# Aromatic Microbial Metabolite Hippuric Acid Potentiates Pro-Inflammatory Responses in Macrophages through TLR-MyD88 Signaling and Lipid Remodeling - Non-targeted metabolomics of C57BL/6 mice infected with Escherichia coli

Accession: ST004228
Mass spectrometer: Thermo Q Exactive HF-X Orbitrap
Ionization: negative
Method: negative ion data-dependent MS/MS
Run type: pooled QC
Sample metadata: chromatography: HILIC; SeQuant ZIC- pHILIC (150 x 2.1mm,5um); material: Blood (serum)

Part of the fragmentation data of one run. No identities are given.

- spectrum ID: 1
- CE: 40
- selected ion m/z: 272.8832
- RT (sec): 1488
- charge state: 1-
#Peak m/z,RelativeIntensity
116.929,1.000
272.883,0.318
61.988,0.231
254.873,0.029
99.926,0.023
236.861,0.021

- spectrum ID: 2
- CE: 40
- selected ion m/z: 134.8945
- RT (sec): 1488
#Peak m/z,RelativeIntensity
134.894,1.000
93.034,0.156
107.050,0.124
99.925,0.102

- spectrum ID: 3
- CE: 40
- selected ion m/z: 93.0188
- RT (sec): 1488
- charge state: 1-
#Peak m/z,RelativeIntensity
65.039,1.000
74.991,0.531
76.988,0.381
73.011,0.250

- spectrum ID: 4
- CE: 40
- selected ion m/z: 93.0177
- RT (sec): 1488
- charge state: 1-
#Peak m/z,RelativeIntensity
65.039,1.000
74.991,0.632
76.988,0.452
73.011,0.260

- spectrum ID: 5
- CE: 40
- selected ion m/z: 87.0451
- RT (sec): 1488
#Peak m/z,RelativeIntensity
87.045,1.000
77.387,0.032
74.844,0.031
72.535,0.030

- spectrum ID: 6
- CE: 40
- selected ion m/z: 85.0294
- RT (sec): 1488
#Peak m/z,RelativeIntensity
85.029,1.000
55.548,0.108
50.843,0.108

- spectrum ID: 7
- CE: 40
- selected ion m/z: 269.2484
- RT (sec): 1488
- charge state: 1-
#Peak m/z,RelativeIntensity
269.248,1.000
234.885,0.027

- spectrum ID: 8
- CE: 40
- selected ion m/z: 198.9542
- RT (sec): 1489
#Peak m/z,RelativeIntensity
198.954,1.000
93.034,0.361
106.918,0.292
61.988,0.165
180.944,0.148
155.107,0.144
152.911,0.122

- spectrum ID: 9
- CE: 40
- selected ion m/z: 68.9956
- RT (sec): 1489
#Peak m/z,RelativeIntensity
68.996,1.000
65.498,0.063
57.202,0.061
53.257,0.058
53.431,0.052

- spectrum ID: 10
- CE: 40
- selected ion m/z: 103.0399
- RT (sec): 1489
#Peak m/z,RelativeIntensity
57.034,1.000
95.179,0.961

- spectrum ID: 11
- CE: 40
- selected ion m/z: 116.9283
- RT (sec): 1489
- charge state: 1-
#Peak m/z,RelativeIntensity
100.926,1.000
110.418,0.061
90.952,0.052
91.674,0.052

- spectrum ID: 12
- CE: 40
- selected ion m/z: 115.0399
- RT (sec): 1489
#Peak m/z,RelativeIntensity
97.931,1.000
80.978,0.253

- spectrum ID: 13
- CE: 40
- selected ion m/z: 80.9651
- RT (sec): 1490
#Peak m/z,RelativeIntensity
80.965,1.000
78.959,0.067

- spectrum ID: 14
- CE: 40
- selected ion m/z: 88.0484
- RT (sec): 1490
#Peak m/z,RelativeIntensity
88.048,1.000
53.426,0.363
83.712,0.321

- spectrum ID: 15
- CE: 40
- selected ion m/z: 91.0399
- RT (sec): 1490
#Peak m/z,RelativeIntensity
74.991,1.000
59.967,0.080

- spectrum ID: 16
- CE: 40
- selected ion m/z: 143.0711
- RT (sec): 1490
#Peak m/z,RelativeIntensity
135.701,1.000
102.606,0.965
79.384,0.950
83.147,0.924
81.505,0.907
141.518,0.871
72.043,0.857
76.928,0.836
54.646,0.826

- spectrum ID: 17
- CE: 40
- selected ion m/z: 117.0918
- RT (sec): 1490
#Peak m/z,RelativeIntensity
99.926,1.000

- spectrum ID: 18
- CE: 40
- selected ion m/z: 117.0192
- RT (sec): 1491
#Peak m/z,RelativeIntensity
99.926,1.000

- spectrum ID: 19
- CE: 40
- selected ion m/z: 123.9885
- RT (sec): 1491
#Peak m/z,RelativeIntensity
103.795,1.000
97.820,0.922
78.563,0.889

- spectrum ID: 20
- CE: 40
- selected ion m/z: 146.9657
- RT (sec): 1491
#Peak m/z,RelativeIntensity
61.988,1.000
121.141,0.107

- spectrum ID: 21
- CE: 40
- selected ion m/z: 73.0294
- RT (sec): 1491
#Peak m/z,RelativeIntensity
73.029,1.000

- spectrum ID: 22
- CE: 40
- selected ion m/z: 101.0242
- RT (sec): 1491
#Peak m/z,RelativeIntensity
56.995,1.000
72.774,0.728
66.727,0.689
52.008,0.652

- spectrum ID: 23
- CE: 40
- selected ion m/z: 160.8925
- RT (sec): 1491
#Peak m/z,RelativeIntensity
160.893,1.000
60.993,0.113
116.928,0.085
143.890,0.064
72.969,0.056
85.030,0.031

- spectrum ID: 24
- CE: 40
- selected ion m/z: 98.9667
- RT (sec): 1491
#Peak m/z,RelativeIntensity
57.034,1.000

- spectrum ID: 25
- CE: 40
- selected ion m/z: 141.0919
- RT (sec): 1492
#Peak m/z,RelativeIntensity
97.687,1.000
132.957,0.885
141.092,0.884

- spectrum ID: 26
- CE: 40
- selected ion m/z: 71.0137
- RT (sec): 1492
#Peak m/z,RelativeIntensity
71.014,1.000
52.875,0.175
54.218,0.165

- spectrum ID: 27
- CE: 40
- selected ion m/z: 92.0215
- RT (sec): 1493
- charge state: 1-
#Peak m/z,RelativeIntensity
75.990,1.000
74.991,0.175
75.994,0.153
92.021,0.081
60.967,0.075

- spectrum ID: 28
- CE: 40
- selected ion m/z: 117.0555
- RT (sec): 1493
#Peak m/z,RelativeIntensity
99.926,1.000
54.040,0.026
88.881,0.024
86.997,0.021

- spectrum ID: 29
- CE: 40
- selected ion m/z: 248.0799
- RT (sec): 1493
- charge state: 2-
#Peak m/z,RelativeIntensity
248.080,1.000
184.001,0.764
61.988,0.216
184.504,0.094
176.993,0.084
79.957,0.075
191.011,0.053
441.617,0.048
125.001,0.046
76.223,0.045
332.938,0.042
71.236,0.042
165.337,0.041
271.292,0.039
93.342,0.039
65.331,0.036

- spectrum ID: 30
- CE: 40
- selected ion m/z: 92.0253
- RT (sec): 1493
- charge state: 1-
#Peak m/z,RelativeIntensity
75.990,1.000
75.994,0.186
74.991,0.167
60.967,0.083
59.967,0.080
52.064,0.042

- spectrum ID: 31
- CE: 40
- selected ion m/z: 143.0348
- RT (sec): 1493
#Peak m/z,RelativeIntensity
122.605,1.000
126.472,0.925
63.379,0.830
70.385,0.814
56.169,0.783

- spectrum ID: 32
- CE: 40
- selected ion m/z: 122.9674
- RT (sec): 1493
#Peak m/z,RelativeIntensity
78.959,1.000
93.994,0.394
78.103,0.373

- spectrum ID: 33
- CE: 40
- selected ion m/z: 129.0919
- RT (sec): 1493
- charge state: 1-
#Peak m/z,RelativeIntensity
129.092,1.000
65.150,0.126
87.467,0.125
108.076,0.111
78.813,0.103
93.711,0.103

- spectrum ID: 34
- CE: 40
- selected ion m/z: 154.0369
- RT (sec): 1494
#Peak m/z,RelativeIntensity
127.026,1.000
85.004,0.614
154.037,0.165
61.988,0.155
102.031,0.079
66.010,0.055
127.076,0.051
82.969,0.044
71.080,0.044

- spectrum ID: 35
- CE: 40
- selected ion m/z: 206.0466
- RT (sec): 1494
#Peak m/z,RelativeIntensity
166.054,1.000
79.957,0.228
186.081,0.048
86.944,0.046
66.977,0.045

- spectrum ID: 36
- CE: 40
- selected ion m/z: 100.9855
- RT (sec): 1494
#Peak m/z,RelativeIntensity
56.995,1.000
65.288,0.828
71.199,0.772

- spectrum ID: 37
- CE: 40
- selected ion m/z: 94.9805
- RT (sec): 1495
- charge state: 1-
#Peak m/z,RelativeIntensity
77.970,1.000
83.926,0.025

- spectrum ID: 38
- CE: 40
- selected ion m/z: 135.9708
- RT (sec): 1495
#Peak m/z,RelativeIntensity
135.971,1.000
109.942,0.670
97.891,0.177

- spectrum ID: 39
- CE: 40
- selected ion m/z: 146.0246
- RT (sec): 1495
#Peak m/z,RelativeIntensity
146.025,1.000
143.666,0.256
79.496,0.219
88.596,0.218

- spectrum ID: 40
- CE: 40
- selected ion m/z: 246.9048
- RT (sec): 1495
#Peak m/z,RelativeIntensity
246.905,1.000
71.485,0.050
65.836,0.049
60.438,0.043
142.693,0.042
73.441,0.040
74.506,0.040
